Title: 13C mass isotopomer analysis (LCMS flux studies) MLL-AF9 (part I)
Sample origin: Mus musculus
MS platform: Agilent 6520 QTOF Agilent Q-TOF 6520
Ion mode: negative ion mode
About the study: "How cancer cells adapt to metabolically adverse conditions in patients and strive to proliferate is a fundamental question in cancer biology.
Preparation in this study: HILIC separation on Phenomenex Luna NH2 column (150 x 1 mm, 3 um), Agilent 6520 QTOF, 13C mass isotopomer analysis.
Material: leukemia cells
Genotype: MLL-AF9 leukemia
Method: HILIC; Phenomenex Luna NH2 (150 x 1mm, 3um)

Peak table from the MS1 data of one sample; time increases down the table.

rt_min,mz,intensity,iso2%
32.61,776.563,1.3e3,-
32.63,832.625,1.3e3,-
32.66,445.229,1.8e3,-
32.69,756.543,1.2e3,-
32.73,345.085,3.0e3,-
32.73,736.530,2.8e3,-
32.73,271.098,2.7e3,-
32.73,678.549,1.5e3,-
32.73,659.544,1.5e3,-
32.73,593.132,1.3e3,-
32.76,774.155,1.3e3,-
32.78,880.525,1.6e3,-
32.78,519.264,1.3e3,-
32.78,582.074,1.2e3,-
32.79,230.985,1.3e3,-
32.81,331.104,1.3e3,-
32.83,289.059,2.6e3,-
32.84,466.151,2.5e3,-
32.86,849.642,1.8e3,-
32.86,639.207,1.4e3,-
32.88,271.101,2.1e3,-
32.89,679.543,1.6e3,-
32.91,676.499,1.2e3,-
32.94,331.098,1.5e3,-
32.94,389.118,1.3e3,-
32.96,208.933,1.5e3,-
32.98,389.307,1.8e3,-
32.98,639.216,1.2e3,-
32.99,660.585,1.3e3,-
33.01,326.034,2.8e3,-
33.03,176.044,1.8e3,-
33.03,392.290,1.3e3,-
33.04,467.140,1.4e3,-
33.06,700.520,2.2e3,-
33.06,325.181,1.4e3,-
33.06,400.054,1.4e3,-
33.08,850.657,1.2e3,-
33.11,445.130,2.5e3,-
33.13,261.055,1.7e3,-
33.13,634.494,1.2e3,-
33.16,345.089,3.0e3,-
33.16,325.181,1.2e3,-
33.18,625.458,2.3e3,-
33.18,256.234,1.2e3,-
33.19,764.579,4.6e3,-
33.21,696.176,2.0e3,-
33.21,824.551,1.9e3,-
33.21,832.634,1.6e3,-
33.21,678.542,1.5e3,-
33.21,423.091,1.5e3,-
33.21,639.205,1.3e3,-
33.21,444.236,1.3e3,-
33.23,466.148,2.5e3,-
33.23,400.050,1.2e3,-
33.24,828.586,1.9e3,-
33.26,593.124,1.4e3,-
33.26,683.582,1.4e3,-
33.28,465.147,5.7e3,-
33.28,634.500,1.3e3,-
33.28,293.176,1.2e3,-
33.29,248.043,1.4e3,-
33.31,393.278,1.3e3,-
33.33,330.080,1.4e3,-
33.34,639.212,1.3e3,-
33.34,705.543,1.2e3,-
33.36,211.078,1.6e3,-
33.36,830.591,1.6e3,-
33.38,400.053,1.2e3,-
33.39,765.583,2.4e3,-
33.41,330.918,1.5e3,-
33.41,197.807,1.4e3,-
33.43,331.101,1.4e3,-
33.43,593.129,1.2e3,-
33.44,659.553,1.5e3,-
33.46,328.032,1.2e3,-
33.49,677.543,2.6e3,-
33.49,311.169,1.4e3,-
33.51,389.309,1.3e3,-
33.53,444.233,1.3e3,-
33.54,347.087,1.6e3,-
33.58,329.092,1.7e3,-
33.59,673.481,1.4e3,-
33.59,330.920,1.2e3,-
33.61,388.828,1.2e3,-
33.61,775.548,1.2e3,-
33.64,271.153,1.7e3,-
33.69,683.583,1.3e3,-
33.71,465.151,6.0e3,-
33.71,669.604,1.9e3,-
33.71,690.507,1.3e3,-
33.73,892.629,1.3e3,-
33.76,675.336,1.6e3,-
33.76,544.484,1.3e3,-
33.78,659.552,1.4e3,-
33.79,330.917,1.3e3,-
33.79,257.923,1.2e3,-
33.83,890.639,3.0e3,-
33.83,329.089,1.5e3,-
33.83,249.973,1.4e3,-
33.84,256.234,1.2e3,-
33.84,673.487,1.2e3,-
33.89,227.200,1.4e3,-
33.89,830.604,1.3e3,-
33.94,370.242,1.5e3,-
33.94,517.277,1.2e3,-
34.01,211.077,1.2e3,-
34.01,704.557,1.2e3,-
34.03,345.092,2.5e3,-
34.08,673.482,1.3e3,-
34.23,892.617,1.4e3,-
34.26,321.075,1.2e3,-
34.28,261.056,1.7e3,-
34.28,331.097,1.2e3,-
34.29,601.231,1.3e3,-
34.29,830.615,1.3e3,-
34.31,347.087,1.4e3,-
34.31,773.148,1.4e3,-
34.36,445.228,1.2e3,-
34.39,211.077,1.3e3,-
34.41,399.054,2.4e3,-
34.43,311.168,1.2e3,-
34.46,517.274,1.3e3,-
34.48,347.091,1.2e3,-
34.53,865.603,1.3e3,-
34.56,331.102,1.3e3,-
34.58,466.157,2.8e3,-
34.59,271.151,1.3e3,-
34.61,659.552,1.2e3,-
34.66,467.165,1.2e3,-
34.69,807.594,1.9e3,-
34.71,393.276,1.2e3,-
34.74,725.532,1.4e3,-
34.86,271.156,1.4e3,-
34.89,389.304,1.4e3,-
34.89,657.565,1.3e3,-
